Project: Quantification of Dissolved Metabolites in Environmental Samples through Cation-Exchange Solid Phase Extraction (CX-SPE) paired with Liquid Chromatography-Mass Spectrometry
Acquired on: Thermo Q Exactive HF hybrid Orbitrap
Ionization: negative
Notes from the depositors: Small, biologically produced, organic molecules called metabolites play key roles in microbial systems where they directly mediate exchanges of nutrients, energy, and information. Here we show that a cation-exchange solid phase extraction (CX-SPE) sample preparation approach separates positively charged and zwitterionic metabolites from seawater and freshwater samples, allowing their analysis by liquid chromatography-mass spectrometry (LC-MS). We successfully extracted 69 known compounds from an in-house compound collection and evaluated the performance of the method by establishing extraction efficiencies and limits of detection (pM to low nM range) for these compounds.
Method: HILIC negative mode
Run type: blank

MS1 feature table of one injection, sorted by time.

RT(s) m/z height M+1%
1067 181.073 4.3e4 -
1067 109.003 4.3e4 -
1067 144.020 4.2e4 -
1067 229.073 3.7e4 -
1067 173.035 3.5e4 -
1068 214.080 2.6e5 -
1068 141.000 1.4e5 -
1068 232.937 1.3e5 -
1068 212.016 7.4e4 -
1068 227.009 5.9e4 -
1068 110.939 4.7e4 -
1068 61.017 2.7e5 -
1069 212.236 5.5e4 -
1069 93.019 4.6e4 -
1070 314.887 1.0e5 -
1070 112.051 4.8e4 -
1071 61.002 1.8e5 -
1071 114.935 1.2e5 -
1071 212.018 6.8e4 -
1072 125.899 8.1e4 -
1072 336.869 3.9e4 -
1073 159.011 4.5e4 -
1073 170.996 3.7e4 -
1074 61.027 8.3e4 -
1074 171.831 4.9e4 -
1074 392.864 4.2e4 -
1074 259.096 3.6e4 -
1074 269.116 3.5e4 -
1075 89.013 2.2e5 -
1075 162.078 1.2e5 -
1075 204.089 1.1e5 -
1075 234.100 4.8e4 -
1075 223.074 4.7e4 -
1075 246.100 4.6e4 -
1075 187.098 4.5e4 -
1075 251.106 4.4e4 -
1075 197.083 4.4e4 -
1075 123.067 4.2e4 -
1075 127.014 4.1e4 -
1075 78.997 3.6e4 -
1075 119.048 3.6e4 -
1075 190.081 3.5e4 -
1078 128.046 3.6e4 -
1079 61.116 1.4e5 -
1080 215.010 7.4e4 -
1080 126.019 4.8e4 -
1081 138.066 2.4e5 -
1081 125.035 2.4e5 -
1081 120.019 1.3e5 -
1081 114.935 1.3e5 -
1081 117.020 8.5e4 -
1081 169.834 7.6e4 -
1081 147.056 6.4e4 -
1081 115.014 5.4e4 -
1081 103.029 3.8e4 -
1081 186.067 3.8e4 -
1081 192.089 3.5e4 -
1082 132.867 1.0e5 -
1082 61.003 6.3e4 -
1082 158.055 5.3e4 -
1082 61.006 4.8e4 -
1082 206.068 4.3e4 -
1082 124.059 3.5e4 -
1083 211.913 7.5e4 -
1083 348.870 3.7e4 -
1084 115.003 4.4e4 -
1084 152.082 3.7e4 -
1085 257.939 4.3e4 -
1085 252.101 3.9e4 -
1085 158.934 3.6e4 -
1086 160.070 3.8e4 -
1087 143.071 4.8e4 -
1088 92.013 3.7e4 -
1088 170.072 3.7e4 -
1090 167.836 6.7e4 -
1090 61.027 6.5e4 -
1091 269.116 3.9e4 -
1092 267.101 4.4e4 -
1094 187.081 4.6e4 -
1094 163.070 3.7e4 -
1094 227.069 3.6e4 -
1094 61.001 2.2e5 -
1094 107.060 4.0e4 -
1097 61.017 2.7e5 -
1097 61.116 1.2e5 -
1097 212.236 5.3e4 -
1097 352.884 4.1e4 -
1098 206.163 4.1e4 -
1098 190.081 4.0e4 -
1099 288.071 3.5e4 -
1101 196.976 3.8e4 -
1101 186.067 3.5e4 -
1102 143.071 4.1e4 -
1104 61.996 2.6e5 -
1105 174.042 3.6e4 -
1108 140.965 5.4e4 -
1109 61.017 1.9e5 -
1109 158.016 4.7e4 -
1109 149.083 3.7e4 -
1110 212.019 5.6e4 -
1111 234.917 4.0e4 -
1111 257.116 3.9e4 -
1112 154.947 5.0e4 -
1112 214.939 4.5e4 -
1113 197.083 3.9e4 -
1113 123.038 3.7e4 -
1114 266.930 4.1e4 -
1114 206.068 3.4e4 -
1116 136.948 1.6e5 -
1116 93.019 7.0e4 -
1116 218.105 5.5e4 -
1116 339.905 4.3e4 -
1116 253.085 3.8e4 -
1116 229.073 3.7e4 -
1116 182.967 3.7e4 -
1116 171.102 3.7e4 -
1116 82.960 3.6e4 -
1116 99.997 3.6e4 -
1117 328.926 2.0e5 -
1117 61.116 1.7e5 -
1117 114.935 1.3e5 -
1117 61.027 8.6e4 -
1117 212.131 6.6e4 -
1117 227.011 5.9e4 -
1117 212.878 5.9e4 -
1117 242.176 4.2e4 -
1118 116.934 5.8e4 -
1118 139.062 4.0e4 -
1118 135.035 3.5e4 -
1119 215.068 4.9e4 -
1119 137.940 1.3e5 -
1119 61.010 4.6e4 -
1120 212.134 6.7e4 -
1120 83.032 3.8e4 -
1120 227.105 3.8e4 -
1121 68.024 4.5e4 -
1121 133.014 4.4e4 -
1121 76.990 4.4e4 -
1121 238.109 4.0e4 -
1121 93.019 3.9e4 -
1121 92.013 3.8e4 -
1123 96.976 2.5e5 -
1123 125.899 7.3e4 -
1123 85.003 3.6e4 -
1125 201.089 4.2e4 -
1125 119.048 3.9e4 -
1125 227.069 3.8e4 -
1125 107.060 3.6e4 -
1126 123.019 1.3e5 -
1126 117.020 9.4e4 -
1126 119.035 4.9e4 -
1126 251.106 4.9e4 -
1126 148.070 4.4e4 -
1126 227.015 4.2e4 -
1126 179.093 4.2e4 -
1126 149.083 3.8e4 -
1126 234.917 3.7e4 -
1126 211.063 3.5e4 -
1127 196.063 1.0e5 -
1127 61.027 7.6e4 -
1127 218.105 6.5e4 -
1127 252.101 4.7e4 -
1127 195.052 4.5e4 -
1127 269.116 4.4e4 -
1127 174.042 4.3e4 -
1127 163.070 4.1e4 -
1127 127.014 3.9e4 -
1127 229.073 3.8e4 -
1127 187.073 3.7e4 -
1127 231.088 3.7e4 -
1127 186.067 3.7e4 -
1127 141.020 3.6e4 -
1127 271.095 3.4e4 -
1128 61.017 2.7e5 -
1128 61.002 1.5e5 -
1128 370.894 4.2e4 -
1129 211.912 7.0e4 -
1130 131.061 4.2e4 -
1130 163.051 3.9e4 -
1131 101.060 1.3e5 -
1131 212.131 6.3e4 -
1131 212.236 5.6e4 -
1131 223.074 3.8e4 -
1132 61.115 9.0e4 -
1132 171.102 4.0e4 -
1133 282.111 3.5e4 -
1134 376.861 4.8e4 -
1134 346.872 4.8e4 -
1135 134.864 5.4e4 -
1135 227.016 3.8e4 -
1136 61.005 5.2e4 -
1137 339.905 4.0e4 -
1137 329.925 3.6e4 -
1139 93.028 3.9e4 -
1139 253.085 3.9e4 -
1140 188.082 4.5e4 -
1140 103.029 3.7e4 -
1140 192.089 3.6e4 -
1141 116.928 1.5e5 -
1141 61.116 1.4e5 -
